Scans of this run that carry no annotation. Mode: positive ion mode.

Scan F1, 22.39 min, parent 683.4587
120.0035 (61), 298.2118 (31), 413.2383 (30), 653.4477 (285), 654.4533 (110), 655.4564 (25), 683.4587 (999)

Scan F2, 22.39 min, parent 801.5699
90.9768 (41), 226.9525 (69), 801.5704 (999)

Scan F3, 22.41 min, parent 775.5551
774.5090 (17), 775.0109 (15), 775.5551 (999)

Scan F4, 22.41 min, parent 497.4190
90.9767 (93), 158.9642 (133), 226.9521 (288), 497.4178 (999)

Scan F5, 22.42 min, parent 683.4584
62.9818 (30), 120.0036 (83), 413.2378 (43), 653.4468 (270), 654.4493 (113), 683.4580 (999)

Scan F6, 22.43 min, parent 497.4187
90.9768 (184), 158.9648 (178), 226.9521 (424), 495.4046 (19), 497.4189 (999)

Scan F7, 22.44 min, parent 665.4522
226.9517 (36), 633.4238 (62), 633.9255 (32), 663.4705 (203), 663.9399 (79), 665.4517 (999)

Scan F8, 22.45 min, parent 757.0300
90.9772 (56), 226.9517 (74), 721.5159 (46), 757.0305 (999)

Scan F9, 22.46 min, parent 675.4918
90.9772 (60), 226.9520 (117), 265.9634 (53), 673.5236 (62), 675.4932 (999)

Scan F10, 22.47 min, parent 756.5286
90.9772 (22), 226.9536 (53), 721.5186 (24), 722.0184 (23), 756.5304 (999)

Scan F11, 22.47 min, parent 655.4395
90.9769 (49), 226.9523 (46), 306.2435 (66), 653.4243 (75), 653.9251 (54), 655.4399 (999)

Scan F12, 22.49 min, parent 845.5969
90.9768 (39), 226.9513 (62), 845.5953 (999)

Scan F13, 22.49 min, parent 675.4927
226.9523 (146), 265.9630 (109), 673.5243 (71), 675.4926 (999)

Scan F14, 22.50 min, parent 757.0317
90.9769 (63), 226.9533 (62), 721.5099 (31), 757.0307 (999)

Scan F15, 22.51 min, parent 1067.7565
90.9767 (39), 226.9504 (35), 843.5440 (35), 1065.7396 (67), 1067.7585 (999)

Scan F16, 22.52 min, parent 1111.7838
90.9769 (81), 158.9645 (64), 226.9522 (92), 430.9148 (39), 498.9024 (30), 566.8893 (31), 634.8789 (31), 815.5419 (39), 829.5266 (31), 887.5732 (41), 1109.7687 (28), 1111.7838 (999)

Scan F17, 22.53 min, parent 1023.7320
90.9768 (22), 226.9513 (23), 1021.7168 (51), 1023.7328 (999)

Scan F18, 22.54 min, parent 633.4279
90.9766 (158), 158.9644 (40), 226.9522 (354), 294.9398 (25), 362.9269 (105), 430.9164 (26), 633.4270 (999)

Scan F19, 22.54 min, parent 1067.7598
226.9508 (29), 771.5272 (29), 843.5446 (25), 1065.7408 (26), 1067.7581 (999)

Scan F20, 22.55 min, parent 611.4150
226.9508 (19), 611.4128 (999)

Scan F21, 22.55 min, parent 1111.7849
90.9765 (79), 158.9639 (81), 226.9517 (88), 430.9139 (49), 566.8892 (32), 634.8749 (35), 815.5513 (39), 829.5321 (38), 887.5710 (51), 1111.7849 (999)

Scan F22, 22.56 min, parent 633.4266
90.9769 (133), 158.9648 (27), 226.9521 (308), 294.9394 (27), 362.9275 (71), 430.9154 (20), 633.4258 (999)

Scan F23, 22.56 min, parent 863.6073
90.9767 (14), 226.9514 (21), 863.6063 (999)

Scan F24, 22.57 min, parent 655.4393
226.9519 (12), 655.4400 (999)

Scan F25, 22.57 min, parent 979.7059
90.9771 (31), 226.9499 (35), 977.6881 (21), 979.7048 (999)

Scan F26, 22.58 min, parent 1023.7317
90.9766 (34), 226.9513 (44), 1021.7207 (32), 1023.7311 (999)

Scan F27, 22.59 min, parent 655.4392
226.9517 (16), 309.2791 (9), 655.4400 (999)

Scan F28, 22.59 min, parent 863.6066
226.9516 (24), 863.6069 (999)

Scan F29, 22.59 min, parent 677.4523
226.9517 (17), 611.4107 (17), 642.4302 (14), 675.4922 (85), 677.4527 (999)

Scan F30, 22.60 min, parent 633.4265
90.9769 (161), 158.9649 (36), 226.9519 (301), 227.9560 (14), 294.9392 (42), 362.9271 (78), 430.9151 (31), 630.9321 (13), 631.4344 (17), 633.4258 (999)

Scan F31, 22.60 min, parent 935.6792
90.9768 (62), 226.9520 (78), 933.6528 (57), 935.6788 (999)

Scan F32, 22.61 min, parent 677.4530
90.9764 (11), 226.9519 (19), 270.9784 (10), 611.4142 (9), 643.4370 (11), 675.4941 (40), 677.4526 (999)

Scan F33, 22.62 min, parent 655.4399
90.9765 (11), 226.9512 (13), 652.9466 (10), 655.4390 (999)

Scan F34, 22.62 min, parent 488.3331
90.9762 (54), 216.9230 (122), 226.9520 (125), 488.3322 (999)

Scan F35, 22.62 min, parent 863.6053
90.9775 (43), 226.9530 (59), 863.6067 (999)

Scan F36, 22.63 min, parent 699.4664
90.9768 (92), 158.9643 (32), 226.9524 (168), 294.9406 (33), 309.2787 (17), 362.9285 (93), 430.9156 (33), 697.4752 (19), 699.4666 (999)

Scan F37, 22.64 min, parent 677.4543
226.9514 (14), 309.2790 (11), 643.4406 (17), 643.9409 (10), 675.4900 (33), 677.4528 (999)

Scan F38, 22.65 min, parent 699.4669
90.9769 (102), 158.9649 (20), 226.9518 (112), 294.9378 (16), 362.9273 (50), 430.9149 (31), 697.4709 (23), 699.4657 (999)

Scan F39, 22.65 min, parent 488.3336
216.9233 (59), 226.9518 (95), 488.3324 (999)

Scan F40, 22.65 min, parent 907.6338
90.9764 (125), 158.9633 (35), 226.9522 (116), 362.9268 (85), 430.9142 (79), 498.9010 (26), 907.6321 (999)

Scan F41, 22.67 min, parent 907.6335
90.9767 (91), 158.9650 (30), 226.9521 (76), 294.9392 (18), 362.9267 (51), 430.9145 (59), 907.6339 (999)

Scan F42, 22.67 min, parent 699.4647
90.9769 (62), 158.9648 (28), 226.9515 (120), 294.9388 (19), 362.9268 (62), 430.9131 (29), 632.4196 (15), 665.4509 (20), 665.9550 (21), 697.4732 (43), 699.4656 (999)

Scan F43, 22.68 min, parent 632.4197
90.9767 (211), 158.9634 (58), 226.9522 (523), 294.9399 (52), 362.9272 (130), 430.9155 (36), 632.4186 (999)

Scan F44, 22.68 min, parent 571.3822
571.3827 (999)

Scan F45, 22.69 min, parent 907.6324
90.9767 (77), 158.9646 (37), 226.9521 (86), 294.9391 (17), 362.9275 (64), 430.9153 (67), 595.3293 (16), 907.6337 (999)

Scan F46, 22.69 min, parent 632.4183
90.9768 (235), 158.9636 (39), 226.9518 (523), 294.9385 (49), 362.9269 (110), 430.9142 (35), 632.4185 (999)

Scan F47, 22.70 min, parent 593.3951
593.3954 (999)

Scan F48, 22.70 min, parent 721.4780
226.9524 (35), 654.4335 (26), 687.4664 (24), 721.4797 (999)

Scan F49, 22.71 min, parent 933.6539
90.9767 (58), 226.9517 (68), 697.4726 (32), 933.6523 (999)

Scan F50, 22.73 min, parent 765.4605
120.0033 (86), 226.9507 (45), 284.1965 (46), 285.1802 (32), 312.2288 (51), 427.2554 (85), 667.4618 (80), 668.4678 (35), 697.4738 (999), 698.4770 (411), 699.4784 (89), 719.4574 (105), 720.4588 (42)

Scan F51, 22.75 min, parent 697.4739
62.9818 (20), 116.0086 (18), 120.0030 (77), 226.9522 (11), 284.1963 (19), 285.1806 (18), 312.2285 (33), 427.2556 (38), 457.2661 (25), 667.4645 (268), 668.4662 (88), 669.4692 (19), 697.4745 (999)

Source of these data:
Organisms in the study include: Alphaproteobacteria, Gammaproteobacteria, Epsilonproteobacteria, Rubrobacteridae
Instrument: maXis
Study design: Sixty difficult-to-grow marine and terrestrial bacterial strains from four phyla were cultivated and their intracellular metabolomes profiled by LC-MS/MS. The aim was to compare metabolic potential across strains and phyla and pre-select promising producers of novel natural products. The design has one extract per strain and no treatment groups.
This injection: extract: acetone extract of biomass; method: C18 reversed phase, positive ESI, maXis QToF; material: bacterial cells
Title: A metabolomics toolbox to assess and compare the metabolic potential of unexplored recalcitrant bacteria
